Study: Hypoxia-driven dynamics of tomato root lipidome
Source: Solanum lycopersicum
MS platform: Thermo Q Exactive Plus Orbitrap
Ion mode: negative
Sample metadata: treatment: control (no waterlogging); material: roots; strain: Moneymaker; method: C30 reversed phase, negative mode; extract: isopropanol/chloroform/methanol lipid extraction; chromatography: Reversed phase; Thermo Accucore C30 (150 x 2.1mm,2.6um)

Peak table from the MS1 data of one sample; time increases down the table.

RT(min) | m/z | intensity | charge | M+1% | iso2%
16.32 | 551.1990 | 1.3e5 | - | - | -
16.35 | 127.0388 | 8.5e4 | - | - | -
16.35 | 584.5265 | 8.4e4 | 1 | 39 | -
16.37 | 813.5743 | 5.5e5 | 1 | 46 | -
16.37 | 989.6422 | 3.4e5 | 1 | 56 | 17
16.37 | 871.6273 | 9.8e4 | 1 | 34 | -
16.37 | 581.5268 | 8.8e4 | 1 | 48 | -
16.37 | 695.5043 | 5.5e4 | - | - | -
16.40 | 112.9804 | 2.0e5 | - | - | -
16.40 | 112.9448 | 1.9e5 | - | - | -
16.42 | 863.5656 | 7.7e4 | 1 | 48 | -
16.45 | 113.9876 | 6.1e5 | - | - | -
16.53 | 159.0410 | 1.2e5 | - | - | -
16.53 | 977.6423 | 1.1e5 | 1 | 65 | -
16.56 | 839.5892 | 1.0e5 | 1 | 30 | -
16.56 | 705.5128 | 7.7e4 | 1 | 36 | -
16.56 | 661.5055 | 5.5e4 | - | - | -
16.58 | 158.9690 | 1.3e5 | - | - | -
16.58 | 384.2629 | 8.3e4 | - | - | -
16.58 | 642.5320 | 6.9e4 | - | - | -
16.58 | 754.5400 | 5.9e4 | - | - | -
16.61 | 201.8585 | 4.4e5 | - | - | -
16.61 | 256.9064 | 3.6e5 | - | - | -
16.61 | 342.8552 | 3.1e5 | - | - | -
16.61 | 198.8638 | 2.3e5 | - | - | -
16.61 | 260.8990 | 2.0e5 | - | - | -
16.61 | 242.9057 | 1.4e5 | - | - | -
16.61 | 202.8568 | 1.2e5 | - | - | -
16.61 | 332.8267 | 9.3e4 | - | - | -
16.61 | 340.8598 | 9.0e4 | - | - | -
16.61 | 343.8526 | 8.8e4 | - | - | -
16.61 | 491.7842 | 6.1e4 | - | - | -
16.64 | 274.8960 | 2.1e5 | - | - | -
16.64 | 779.6044 | 9.3e4 | 1 | 37 | -
16.64 | 244.8487 | 5.5e4 | - | - | -
16.64 | 150.8885 | 5.3e4 | - | - | -
16.66 | 844.6080 | 1.4e5 | 1 | 64 | 22
16.66 | 116.9689 | 8.6e4 | - | - | -
16.66 | 401.8808 | 7.0e4 | - | - | -
16.69 | 699.4984 | 8.6e4 | - | - | -
16.69 | 116.9313 | 8.5e4 | - | - | -
16.72 | 100.9246 | 5.2e5 | - | - | -
16.72 | 712.5741 | 2.7e5 | 1 | 40 | 15
16.72 | 749.5344 | 2.7e5 | 1 | 37 | 13
16.72 | 338.8579 | 1.3e5 | - | - | -
16.72 | 158.9800 | 1.2e5 | - | - | -
16.72 | 814.6065 | 9.9e4 | - | - | -
16.72 | 144.8652 | 7.6e4 | - | - | -
16.72 | 840.6126 | 5.4e4 | - | - | -
16.74 | 826.5540 | 2.1e5 | 1 | 52 | 19
16.74 | 134.9206 | 2.0e5 | - | - | -
16.74 | 115.9151 | 1.6e5 | - | - | -
16.74 | 780.5620 | 6.5e4 | - | - | -
16.74 | 132.8722 | 5.8e4 | - | - | -
16.77 | 146.9223 | 3.2e5 | 1 | 8 | -
16.77 | 112.9807 | 2.1e5 | - | - | -
16.77 | 115.9605 | 1.5e5 | - | - | -
16.80 | 173.9254 | 9.6e4 | - | - | -
16.85 | 956.6756 | 5.9e5 | 1 | 63 | 25
16.88 | 113.0229 | 2.6e5 | - | - | -
16.88 | 738.5075 | 1.4e5 | 1 | 46 | -
16.88 | 598.1914 | 9.7e4 | 1 | 33 | -
16.90 | 643.1789 | 4.0e5 | 1 | 49 | 19
16.90 | 768.5555 | 3.8e5 | 1 | 52 | 19
16.93 | 930.6598 | 2.0e5 | 1 | 74 | 23
16.93 | 521.3404 | 1.2e5 | 1 | 31 | 35
16.96 | 597.1889 | 2.5e5 | - | - | -
16.96 | 134.9206 | 1.8e5 | - | - | -
16.96 | 629.1267 | 1.3e5 | - | - | -
16.96 | 144.9772 | 1.1e5 | - | - | -
16.96 | 712.4924 | 7.9e4 | - | - | -
16.96 | 112.9724 | 5.4e4 | - | - | -
16.96 | 341.2398 | 5.3e4 | - | - | -
17.01 | 112.9883 | 2.1e5 | - | - | -
17.01 | 115.9237 | 2.1e5 | - | - | -
17.01 | 158.9810 | 1.6e5 | - | - | -
17.01 | 806.5913 | 7.6e4 | - | - | -
17.01 | 584.1390 | 5.4e4 | - | - | -
17.04 | 113.0236 | 2.2e5 | - | - | -
17.04 | 160.8916 | 1.3e5 | - | - | -
17.06 | 189.9204 | 5.1e5 | - | - | -
17.06 | 180.9726 | 8.6e4 | - | - | -
17.09 | 100.9246 | 6.1e5 | - | - | -
17.09 | 303.8986 | 3.9e5 | - | - | -
17.09 | 844.6080 | 2.9e5 | 1 | 53 | -
17.09 | 144.9282 | 1.0e5 | - | - | -
17.09 | 158.8922 | 6.5e4 | - | - | -
17.12 | 134.9206 | 2.4e5 | - | - | -
17.12 | 826.5613 | 2.1e5 | 1 | 63 | 20
17.12 | 112.9459 | 1.6e5 | - | - | -
17.12 | 217.8535 | 8.6e4 | - | - | -
17.12 | 884.6391 | 7.0e4 | 1 | 61 | -
17.14 | 116.9235 | 1.2e5 | - | - | -
17.14 | 583.1365 | 1.0e5 | - | - | -
17.14 | 116.8858 | 1.0e5 | - | - | -
17.14 | 159.9817 | 6.5e4 | - | - | -
17.17 | 115.8786 | 1.7e5 | - | - | -
17.17 | 111.0074 | 6.8e4 | - | - | -
17.17 | 615.0751 | 5.9e4 | - | - | -
17.22 | 832.6080 | 4.6e5 | 1 | 51 | 15
17.22 | 134.9206 | 2.2e5 | - | - | -
17.25 | 856.6076 | 1.9e5 | 1 | 46 | -
17.25 | 794.5714 | 1.1e5 | 1 | 58 | -
17.25 | 840.5760 | 7.7e4 | 1 | 68 | -
17.28 | 801.5736 | 1.3e5 | 1 | 65 | -
17.28 | 112.9978 | 7.2e4 | - | - | -
17.28 | 214.8589 | 5.3e4 | - | - | -
17.30 | 145.9257 | 1.8e5 | - | - | -
17.30 | 146.9266 | 1.7e5 | - | - | -
17.30 | 157.9834 | 5.8e4 | - | - | -
17.33 | 304.8987 | 1.0e5 | - | - | -
17.36 | 115.9155 | 1.8e5 | - | - | -
17.36 | 144.9163 | 9.2e4 | - | - | -
17.36 | 146.9380 | 8.8e4 | - | - | -
17.36 | 159.9817 | 8.1e4 | - | - | -
17.36 | 132.9715 | 5.5e4 | - | - | -
17.38 | 130.9278 | 4.1e5 | - | - | -
17.38 | 102.9306 | 2.2e5 | - | - | -
17.38 | 115.9228 | 1.4e5 | - | - | -
17.38 | 116.9327 | 8.6e4 | - | - | -
17.41 | 117.9237 | 2.1e5 | - | - | -
17.44 | 134.9206 | 2.2e5 | - | - | -
17.46 | 158.9676 | 1.6e5 | - | - | -
17.46 | 132.9153 | 5.5e4 | - | - | -
17.49 | 827.5903 | 9.3e4 | - | - | -
17.49 | 763.5501 | 6.5e4 | - | - | -
17.52 | 844.6080 | 1.1e5 | - | - | -
17.52 | 854.6281 | 9.9e4 | 1 | 43 | -
17.54 | 119.9334 | 6.5e4 | - | - | -
17.60 | 293.8699 | 6.5e4 | - | - | -
17.60 | 301.9041 | 5.7e4 | - | - | -
17.60 | 213.9185 | 5.4e4 | - | - | -
17.62 | 144.8654 | 9.5e4 | - | - | -
17.62 | 228.9939 | 8.0e4 | - | - | -
17.65 | 199.8504 | 5.7e5 | - | - | -
17.65 | 134.9206 | 2.5e5 | - | - | -
17.65 | 210.9160 | 2.3e5 | - | - | -
17.65 | 417.8760 | 2.2e5 | - | - | -
17.65 | 115.9152 | 1.7e5 | - | - | -
17.65 | 200.8507 | 1.4e5 | - | - | -
17.65 | 418.8764 | 1.2e5 | - | - | -
17.65 | 244.8486 | 1.1e5 | - | - | -
17.65 | 116.8866 | 1.0e5 | - | - | -
17.65 | 228.8535 | 9.5e4 | - | - | -
17.65 | 144.9166 | 8.3e4 | - | - | -
17.65 | 197.8560 | 7.3e4 | - | - | -
17.65 | 335.9124 | 7.0e4 | - | - | -
17.65 | 161.9176 | 6.3e4 | - | - | -
17.65 | 742.6211 | 5.6e4 | - | - | -
17.67 | 336.8558 | 3.0e5 | 1 | 13 | -
17.67 | 131.9145 | 3.0e5 | - | - | -
17.67 | 335.8562 | 1.5e5 | - | - | -
17.67 | 798.5662 | 9.8e4 | 1 | 49 | -
17.67 | 112.9976 | 7.1e4 | - | - | -
17.67 | 146.9302 | 6.5e4 | - | - | -
17.70 | 944.6749 | 7.7e4 | - | - | -
17.70 | 112.9908 | 6.8e4 | - | - | -
17.73 | 756.5554 | 3.3e5 | 1 | 59 | 16
17.73 | 144.9795 | 8.4e4 | - | - | -
17.73 | 471.3845 | 7.1e4 | 1 | 48 | -
17.73 | 100.9446 | 6.7e4 | - | - | -
17.73 | 806.5920 | 6.3e4 | - | - | -
17.76 | 100.9246 | 6.1e5 | - | - | -
17.76 | 244.8231 | 5.5e4 | - | - | -
17.78 | 115.9594 | 1.7e5 | - | - | -
17.78 | 160.9345 | 1.3e5 | - | - | -
17.78 | 401.8808 | 5.4e4 | - | - | -
17.83 | 144.9167 | 9.4e4 | - | - | -
17.86 | 744.5555 | 1.1e5 | 1 | 41 | -
17.86 | 206.8828 | 6.6e4 | - | - | -
17.89 | 134.9206 | 2.4e5 | - | - | -
17.91 | 116.9238 | 1.1e5 | - | - | -
17.91 | 127.0388 | 8.2e4 | - | - | -
17.91 | 159.9818 | 6.2e4 | - | - | -
17.94 | 112.9809 | 2.0e5 | - | - | -
17.94 | 827.5894 | 1.6e5 | 1 | 51 | -
17.94 | 101.9400 | 1.5e5 | - | - | -
17.94 | 190.9205 | 6.8e4 | - | - | -
17.97 | 115.9156 | 1.8e5 | - | - | -
18.02 | 551.1989 | 1.2e5 | - | - | -
18.02 | 116.9315 | 1.1e5 | - | - | -
18.02 | 991.6589 | 9.3e4 | 1 | 67 | -
18.02 | 294.9506 | 6.3e4 | - | - | -
18.05 | 113.0229 | 2.7e5 | - | - | -
18.05 | 112.9977 | 8.5e4 | - | - | -
18.05 | 158.8921 | 5.8e4 | - | - | -
18.07 | 134.9206 | 2.6e5 | - | - | -
18.07 | 756.5554 | 2.1e5 | 1 | 53 | -
18.07 | 654.5685 | 8.0e4 | 1 | 51 | -
18.07 | 144.9176 | 7.2e4 | - | - | -
18.07 | 815.5908 | 7.0e4 | - | - | -
18.07 | 127.0025 | 6.5e4 | - | - | -
18.10 | 112.9801 | 2.2e5 | - | - | -
18.10 | 144.9167 | 9.0e4 | - | - | -
18.10 | 144.8669 | 6.4e4 | - | - | -
18.13 | 115.9154 | 1.7e5 | - | - | -
18.13 | 157.0496 | 1.1e5 | - | - | -
18.13 | 202.8568 | 1.0e5 | - | - | -
18.15 | 198.8638 | 2.2e5 | - | - | -
18.15 | 159.0387 | 1.4e5 | - | - | -
